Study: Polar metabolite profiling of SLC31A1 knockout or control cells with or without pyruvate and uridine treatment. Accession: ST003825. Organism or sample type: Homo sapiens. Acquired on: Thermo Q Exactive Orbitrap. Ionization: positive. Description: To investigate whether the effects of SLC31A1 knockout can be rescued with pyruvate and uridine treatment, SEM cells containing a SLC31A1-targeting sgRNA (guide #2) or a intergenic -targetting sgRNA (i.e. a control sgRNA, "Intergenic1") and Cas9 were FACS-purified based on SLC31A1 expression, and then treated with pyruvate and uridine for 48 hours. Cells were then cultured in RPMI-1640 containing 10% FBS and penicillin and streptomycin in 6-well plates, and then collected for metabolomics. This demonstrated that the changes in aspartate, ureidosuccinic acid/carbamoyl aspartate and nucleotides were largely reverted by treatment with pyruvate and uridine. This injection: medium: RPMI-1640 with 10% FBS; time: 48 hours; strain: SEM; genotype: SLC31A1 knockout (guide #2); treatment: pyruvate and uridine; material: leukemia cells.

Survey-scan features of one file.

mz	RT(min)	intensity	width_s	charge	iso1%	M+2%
838.550	1.49	7.3e5	9	1	50	-
904.585	1.51	3.4e6	10	1	49	21
790.554	1.51	1.9e6	10	1	49	41
627.530	1.51	9.3e5	9	1	51	15
902.570	1.51	7.8e5	10	1	50	-
902.389	1.51	7.7e5	9	1	62	20
836.535	1.51	6.5e5	9	1	45	-
788.538	1.51	5.6e5	9	1	47	-
887.558	1.51	5.4e5	9	1	56	26
812.539	1.51	5.1e5	9	1	51	-
840.565	1.51	5.1e5	9	1	47	24
84.507	1.54	5.8e5	16	-	-	-
538.520	1.54	5.3e5	9	1	46	-
768.545	1.56	4.5e6	31	1	47	16
766.529	1.56	2.3e6	12	1	52	-
752.550	1.56	2.0e6	37	1	49	19
750.533	1.56	1.2e6	13	1	55	-
474.008	1.56	1.1e6	10	1	23	11
794.561	1.56	7.7e5	24	1	54	-
740.518	1.56	5.1e5	12	1	49	-
778.566	1.56	4.6e5	31	1	52	-
810.594	1.58	1.5e7	19	1	51	27
808.579	1.58	1.4e7	13	1	48	-
782.562	1.58	1.0e7	15	1	48	-
784.577	1.58	6.7e6	16	1	48	-
834.596	1.58	4.7e6	13	1	49	-
832.580	1.58	3.9e6	12	1	54	-
806.563	1.58	3.8e6	12	1	53	-
836.605	1.58	3.7e6	18	1	48	-
794.598	1.58	3.1e6	21	1	53	-
768.581	1.58	2.7e6	16	1	50	23
724.522	1.58	2.1e6	13	1	37	12
744.550	1.58	1.7e6	30	1	56	-
780.546	1.58	1.6e6	13	1	40	-
399.249	1.58	1.6e6	10	1	24	-
766.566	1.58	1.6e6	13	1	43	-
792.583	1.58	1.2e6	13	1	67	-
856.576	1.58	1.0e6	10	1	57	-
858.591	1.58	9.1e5	13	1	56	-
830.564	1.58	7.9e5	13	1	65	-
442.036	1.58	7.7e5	6	-	-	-
860.606	1.58	7.6e5	12	1	51	-
90.066	1.58	6.8e5	16	-	-	-
854.560	1.58	6.8e5	10	1	47	-
89.842	1.58	6.7e5	13	-	-	-
754.528	1.58	5.5e5	12	1	41	-
800.609	1.58	5.3e5	35	-	-	-
700.566	1.58	5.2e5	13	1	38	-
86.951	1.58	4.9e5	13	-	-	-
760.576	1.61	3.4e7	30	1	46	13
786.593	1.61	2.4e7	25	1	51	-
393.285	1.61	1.6e7	12	1	22	3
732.549	1.61	1.5e7	18	1	44	23
758.561	1.61	1.2e7	18	1	47	-
376.258	1.61	8.2e6	12	1	24	3
434.311	1.61	3.9e6	10	1	25	-
746.565	1.61	2.9e6	33	1	43	-
796.614	1.61	2.5e6	30	1	55	17
163.075	1.61	2.2e6	15	1	11	-
730.534	1.61	2.1e6	13	1	46	-
772.577	1.61	1.8e6	18	1	50	-
84.508	1.61	1.7e6	13	-	-	-
756.545	1.61	1.3e6	13	1	47	-
87.399	1.61	1.2e6	25	-	-	-
744.586	1.61	1.1e6	28	1	39	-
352.159	1.61	9.1e5	10	1	17	-
704.518	1.61	8.8e5	13	1	53	-
343.152	1.61	8.7e5	10	-	-	-
718.533	1.61	8.2e5	28	1	46	-
796.577	1.61	7.9e5	21	1	46	-
84.620	1.61	7.6e5	30	-	-	-
81.394	1.61	7.4e5	16	-	-	-
716.553	1.61	6.3e5	21	1	42	-
87.510	1.61	5.8e5	21	-	-	-
421.316	1.61	5.8e5	9	1	18	-
84.284	1.61	5.7e5	16	-	-	-
820.616	1.61	5.3e5	18	1	52	-
798.592	1.61	4.7e5	16	1	57	-
149.060	1.63	1.0e7	12	1	11	-
332.148	1.63	3.6e6	12	1	18	-
315.122	1.63	3.4e6	12	1	19	-
311.185	1.63	1.8e6	10	1	19	-
718.569	1.63	1.6e6	28	1	47	-
774.592	1.63	1.2e6	40	1	57	-
360.179	1.63	7.6e5	10	1	25	-
118.065	1.63	4.9e5	12	-	-	-
706.532	1.66	2.9e6	21	1	44	13
171.138	1.66	7.8e5	15	1	15	-
368.262	1.66	4.9e5	10	-	-	-
746.602	1.68	2.0e6	49	1	47	16
814.625	1.68	1.3e6	50	1	43	-
772.613	1.68	5.6e5	52	1	42	-
293.195	1.68	5.2e5	7	-	-	-
703.569	1.71	8.0e6	24	1	43	10
701.551	1.71	9.7e5	15	1	42	-
862.618	1.71	7.0e5	28	1	59	-
184.073	1.71	5.3e5	30	-	-	-
675.536	1.71	4.5e5	15	1	41	-
309.226	1.76	1.3e6	12	1	14	-
524.371	1.78	1.3e6	12	1	29	-
295.210	1.78	5.5e5	12	1	13	-
251.185	1.81	1.3e6	33	1	16	-
790.615	1.81	1.2e6	56	1	19	-
788.608	1.83	9.8e6	55	-	-	-
496.339	1.83	6.6e5	12	1	29	-
476.305	1.88	8.3e5	28	1	22	-
520.332	1.88	5.4e5	25	1	31	-
432.278	1.93	9.3e5	28	1	18	-
789.612	1.95	4.5e6	55	-	-	-
774.629	1.95	4.8e5	52	1	40	-
264.078	2.00	9.3e5	24	1	17	37
335.105	2.05	4.9e6	37	1	16	5
160.043	2.05	3.6e6	37	-	-	-
176.070	2.05	2.1e6	37	1	10	-
226.180	2.13	2.8e6	22	1	15	-
459.067	2.13	2.2e6	18	1	23	8
244.190	2.13	1.7e6	19	1	14	-
348.063	2.15	1.6e6	40	1	18	-
237.169	2.15	4.5e5	28	-	-	-
388.253	2.20	1.1e6	27	1	15	-
83.060	2.20	1.0e6	87	-	-	-
193.143	2.20	4.5e5	15	-	-	-
344.226	2.23	9.8e5	24	1	15	-
212.164	2.23	5.0e5	15	-	-	-
184.060	2.25	1.0e6	13	1	11	-
300.201	2.25	8.8e5	18	-	-	-
222.031	2.25	7.0e5	12	-	-	-
249.134	2.25	5.7e5	16	1	15	-
283.174	2.25	5.6e5	16	1	15	-
445.051	2.28	6.0e5	10	1	27	-
239.066	2.30	1.2e7	12	1	11	1
239.149	2.30	3.1e6	15	1	9	3
192.159	2.30	3.0e6	15	1	9	-
238.082	2.30	2.7e6	16	1	10	-
195.076	2.30	1.1e6	16	1	11	-
256.175	2.30	8.5e5	18	1	11	11
404.074	2.30	8.4e5	10	1	13	-
325.102	2.30	7.3e5	27	1	24	-
813.677	2.30	6.0e5	49	1	52	25
212.149	2.38	5.8e5	26	-	-	-
195.123	2.40	6.1e6	33	1	9	-
431.035	2.43	5.0e5	36	1	21	-
167.081	2.45	3.3e7	35	1	9	-
121.076	2.45	2.3e6	35	1	7	-
214.107	2.45	9.1e5	35	1	13	-
114.091	2.45	5.8e5	35	-	-	-
216.123	2.45	5.6e5	39	1	13	-
199.096	2.48	5.9e5	36	1	13	-
138.091	2.53	1.0e6	27	1	8	-
351.081	2.55	4.4e5	30	1	19	-
151.096	2.58	2.5e6	29	1	7	-
323.086	2.58	1.0e6	29	1	15	-
366.074	2.60	3.2e6	35	1	16	5
169.097	2.60	1.3e6	36	1	9	-
168.123	2.60	9.1e5	29	1	6	-
279.097	2.60	5.2e5	46	1	20	-
124.063	2.63	8.5e5	37	-	-	-
166.097	2.70	1.7e7	6	-	-	-
213.087	2.73	1.7e6	38	-	-	-
251.102	2.73	5.1e5	31	1	18	-
149.071	2.75	3.7e6	58	1	11	-
183.076	2.75	1.9e6	12	1	8	-
190.097	2.75	1.7e6	36	1	11	-
201.087	2.75	9.4e5	11	1	9	-
102.055	2.78	2.0e6	9	1	3	-
417.019	2.78	8.7e5	34	1	22	-
166.097	2.80	1.9e7	14	1	8	-
144.982	2.80	9.7e5	39	-	-	-
155.081	2.83	3.1e6	19	1	8	-
256.093	2.83	1.7e6	22	1	12	-
200.055	2.83	4.5e5	22	-	-	-
123.055	2.85	2.1e6	13	1	7	-
313.102	2.98	8.6e5	22	1	15	-
166.097	3.05	1.8e7	21	-	-	-
594.040	3.05	6.8e5	16	-	-	-
466.906	3.10	1.6e6	22	1	19	22
873.915	3.12	1.4e6	18	1	36	37
878.870	3.12	1.2e6	18	1	43	34
83.060	3.12	1.0e6	9	1	6	-
311.073	3.15	4.5e5	9	-	-	-
137.071	3.17	1.6e6	19	1	8	-
289.091	3.20	5.0e6	18	1	12	3
127.039	3.20	4.2e6	15	1	7	-
450.932	3.20	3.9e6	21	1	17	11
139.087	3.20	1.2e6	18	1	8	-
156.065	3.20	1.2e6	67	-	-	-
201.087	3.20	6.4e5	19	1	12	-
482.904	3.20	4.9e5	28	-	-	-
185.092	3.22	7.2e7	21	1	9	1
290.086	3.22	1.5e6	18	1	10	-
186.076	3.22	5.7e5	60	1	10	-
186.089	3.25	5.1e5	19	-	-	-
170.081	3.30	2.0e6	19	1	10	-
113.071	3.32	1.1e6	7	1	6	-
477.949	3.35	1.4e6	56	1	20	-
359.107	3.35	7.6e5	25	1	18	-
83.060	3.39	8.6e5	10	-	-	-
113.071	3.42	1.3e6	6	-	-	-
445.976	3.47	2.5e7	71	1	18	13
113.071	3.49	1.1e6	15	-	-	-
127.087	3.54	1.5e6	28	1	7	-
232.154	3.54	1.5e6	29	1	13	-
410.939	3.57	5.0e5	69	1	16	-
83.060	3.59	8.7e5	28	-	-	-
448.975	3.59	5.1e5	69	-	-	-
232.081	3.71	1.1e6	27	1	11	-
172.060	3.76	2.7e6	27	1	9	-
257.077	3.79	2.9e7	69	-	-	-
180.087	3.79	3.3e6	40	1	7	-
343.112	3.89	2.9e6	41	1	16	2
258.080	4.01	3.4e6	66	-	-	-
130.050	4.01	6.0e5	25	1	6	-
143.081	4.08	1.7e6	24	-	-	-
136.062	4.16	3.1e6	22	1	6	-
289.055	4.21	4.1e6	28	1	12	2
114.066	4.31	9.9e5	22	1	5	-
83.060	4.31	9.7e5	22	-	-	-
89.997	4.31	5.8e5	19	-	-	-
117.085	4.31	4.8e5	12	1	5	-
83.060	4.48	8.4e5	13	-	-	-
120.081	4.50	4.8e5	7	-	-	-
83.060	4.68	8.0e5	33	-	-	-
120.081	4.75	2.2e6	30	1	8	-
148.060	4.75	1.7e6	64	-	-	-
201.087	4.75	1.1e6	46	1	9	-
120.065	4.75	5.5e5	33	-	-	-
166.086	4.77	5.8e6	31	1	10	-
129.105	4.77	3.9e6	27	-	-	-
175.110	4.77	6.0e5	28	-	-	-
176.113	4.80	7.4e6	30	-	-	-
186.076	4.80	9.1e5	40	1	8	-
414.004	4.87	4.4e7	74	1	17	8
809.972	4.87	1.3e7	64	1	36	24
202.071	4.87	1.0e6	25	1	11	-
89.996	4.87	6.5e5	12	-	-	-
378.967	4.87	6.2e5	68	1	15	-
167.081	4.92	1.3e6	115	-	-	-
222.097	4.95	5.0e5	6	-	-	-
130.159	4.97	6.7e5	21	1	8	-
89.997	4.97	5.5e5	16	-	-	-
220.118	5.00	3.2e6	86	1	10	-
129.105	5.12	2.0e6	24	-	-	-
353.115	5.17	1.2e6	21	1	18	5
173.092	5.19	2.0e6	37	1	8	-
415.097	5.19	1.0e6	24	-	-	-
431.091	5.19	7.5e5	25	1	19	5
144.982	5.19	6.0e5	98	1	5	33
301.048	5.34	2.3e6	30	-	-	-
86.096	5.34	2.0e6	12	-	-	-
166.086	5.34	1.8e6	13	-	-	-
192.087	5.39	1.2e6	38	1	9	-
132.102	5.42	1.2e7	27	-	-	-
139.119	5.42	7.9e6	27	-	-	-
155.081	5.42	6.3e5	31	1	7	-
127.061	5.47	8.3e5	19	1	5	-
204.123	5.54	3.4e6	27	-	-	-
245.065	5.59	7.0e5	38	-	-	-
263.076	5.61	1.7e6	38	-	-	-
92.110	5.71	1.2e6	19	-	-	-
102.055	5.74	5.0e6	9	-	-	-
231.097	5.74	1.5e6	43	1	10	-
118.086	5.76	2.0e7	22	1	0	1
143.081	5.79	5.2e5	15	-	-	-
132.102	5.81	1.3e7	21	1	8	1
139.119	5.81	9.3e6	18	-	-	-
102.055	5.81	8.5e6	4	-	-	-
86.096	5.81	3.2e6	37	1	7	-
92.110	5.81	1.5e6	15	-	-	-
119.090	5.81	1.1e6	22	-	-	-
156.072	5.86	1.1e6	6	-	-	-
133.105	5.86	9.4e5	46	1	8	-
143.081	5.88	7.3e5	6	-	-	-
138.048	5.91	5.1e5	7	-	-	-
133.032	5.96	9.0e5	7	-	-	-
84.044	5.96	4.6e5	18	-	-	-
102.055	5.98	1.8e7	13	1	5	-
548.010	6.01	6.1e5	24	1	25	13
143.081	6.08	1.2e6	30	-	-	-
102.055	6.10	2.0e7	24	-	-	-
203.103	6.10	5.7e6	35	1	9	26
188.070	6.10	2.0e6	22	1	13	-
138.076	6.10	5.8e5	35	-	-	-
133.032	6.15	1.7e6	12	1	5	5
119.081	6.15	6.4e5	19	-	-	-
156.072	6.18	6.8e6	25	-	-	-
150.058	6.18	3.6e6	25	1	7	7
138.048	6.18	2.1e6	24	-	-	-
141.066	6.28	5.0e5	21	1	8	-
159.076	6.28	4.5e5	22	-	-	-
134.081	6.43	5.6e5	7	-	-	-
102.055	6.55	8.4e6	30	-	-	-
90.091	6.55	9.2e5	13	1	5	-
143.081	6.55	4.5e5	34	-	-	-
134.081	6.62	1.3e6	19	1	6	-
418.960	6.65	1.2e6	65	1	17	8
814.928	6.65	1.1e6	105	1	35	26
158.154	6.72	9.0e5	22	1	9	-
120.065	6.80	2.6e7	27	1	5	1
203.139	6.80	8.9e5	19	1	9	-
184.108	6.80	4.7e5	59	1	10	-
185.092	6.82	5.6e6	27	-	-	-
84.044	6.85	6.5e5	31	1	5	-
165.051	6.87	8.1e5	22	-	-	-
219.097	6.90	9.0e5	12	1	8	-
287.087	6.92	5.4e5	15	1	15	-
239.106	6.95	1.6e6	9	1	11	4
245.076	6.95	6.9e5	12	1	11	-
273.072	6.95	6.3e5	10	-	-	-
230.186	6.95	5.3e5	25	-	-	-
257.077	6.97	8.3e6	10	1	11	1
222.097	6.97	5.8e6	25	1	9	2
117.074	6.97	3.1e6	6	-	-	-
139.050	6.97	1.9e6	10	1	6	-
167.081	6.97	1.8e6	18	1	10	-
276.071	6.97	1.2e6	12	1	11	6
130.050	6.97	1.0e6	12	1	6	-
358.123	6.97	6.2e5	12	1	17	-
189.087	6.97	5.8e5	12	-	-	-
124.063	6.97	5.6e5	10	-	-	-
72.081	6.97	5.2e5	13	-	-	-
213.087	6.97	4.8e5	37	-	-	-
171.076	6.97	4.6e5	10	-	-	-
275.087	7.00	6.0e6	16	1	11	2
118.086	7.00	5.2e6	12	1	6	-
124.100	7.00	3.0e6	9	-	-	-
170.092	7.00	2.5e6	13	1	8	-
303.081	7.00	1.5e6	9	1	12	12
70.065	7.00	1.3e6	6	-	-	-
157.061	7.00	1.0e6	10	-	-	-
217.082	7.00	9.3e5	10	1	10	-
282.083	7.00	8.2e5	12	-	-	-
77.091	7.00	7.4e5	10	-	-	-
387.102	7.00	6.5e5	13	1	21	-
124.087	7.00	5.5e5	60	-	-	-
202.071	7.02	1.6e6	18	1	9	-
184.060	7.07	1.0e6	22	1	9	-
156.102	7.09	4.6e5	18	-	-	-
116.071	7.12	1.2e8	18	1	0	-
122.084	7.12	1.4e7	16	-	-	-
117.074	7.12	6.8e6	15	1	2	-
70.065	7.12	3.2e6	13	1	7	-
115.039	7.12	7.3e5	9	-	-	-
75.075	7.12	5.7e5	18	-	-	-
390.119	7.12	5.1e5	31	-	-	-
121.081	7.12	4.7e5	16	-	-	-
378.138	7.14	8.4e6	16	1	17	3
83.060	7.14	1.2e6	284	-	-	-
384.152	7.14	8.4e5	16	1	12	-
321.128	7.14	4.9e5	30	-	-	-
70.065	7.17	2.3e6	13	1	10	-
263.076	7.19	3.4e7	19	1	11	2
120.065	7.19	1.2e7	15	-	-	-
245.065	7.19	1.0e7	19	1	11	2
227.055	7.19	5.6e5	24	-	-	-
197.044	7.22	4.9e5	24	-	-	-
136.076	7.24	1.9e6	6	-	-	-
221.113	7.24	1.8e6	45	-	-	-
285.057	7.24	1.2e6	25	1	10	-
165.054	7.29	2.2e6	16	1	9	-
230.066	7.29	9.5e5	24	1	9	-
444.148	7.29	6.5e5	13	1	22	-
454.176	7.29	6.3e5	13	-	-	-
192.108	7.32	8.9e6	15	-	-	-
182.081	7.32	8.7e6	16	1	10	1
136.076	7.32	2.6e6	12	1	8	-
174.085	7.32	2.1e6	15	-	-	-
145.099	7.32	2.0e6	10	-	-	-
382.133	7.32	1.1e6	45	-	-	-
212.103	7.32	7.5e5	21	1	12	-
130.067	7.32	7.5e5	15	-	-	-
262.092	7.32	6.7e5	34	1	20	-
123.044	7.32	6.1e5	15	1	8	-
191.105	7.32	5.7e5	13	-	-	-
256.093	7.34	7.8e6	21	1	10	-
189.087	7.37	2.1e6	15	1	8	-
171.076	7.37	9.1e5	18	1	8	14
122.081	7.44	8.9e5	15	1	5	-
120.065	7.47	1.0e7	42	-	-	-
206.102	7.47	6.7e5	14	1	12	-
178.134	7.49	2.7e6	39	1	10	-
234.097	7.49	4.8e5	94	-	-	-
230.027	7.52	4.7e5	67	-	-	-
162.112	7.59	6.7e6	15	1	7	-
156.029	7.62	9.0e5	14	1	7	-
274.103	7.64	1.8e6	28	1	13	5
201.087	7.67	9.9e5	12	1	7	-
146.117	7.69	2.9e6	17	1	6	-
248.076	7.69	5.0e5	52	1	14	-
329.060	7.72	7.5e5	12	1	15	6
375.090	7.77	8.7e5	18	1	15	-
249.108	7.82	2.1e6	28	1	10	-
203.066	7.87	6.3e6	12	1	8	-
185.056	7.87	2.3e6	12	1	6	-
175.108	7.87	1.5e6	15	1	7	-
167.045	7.87	9.4e5	12	-	-	-
137.034	7.87	8.5e5	10	-	-	-
166.053	7.92	5.9e6	9	1	6	5
214.071	7.92	2.2e6	13	1	9	-
198.089	7.92	8.1e5	12	-	-	-
243.047	7.92	6.4e5	13	-	-	-
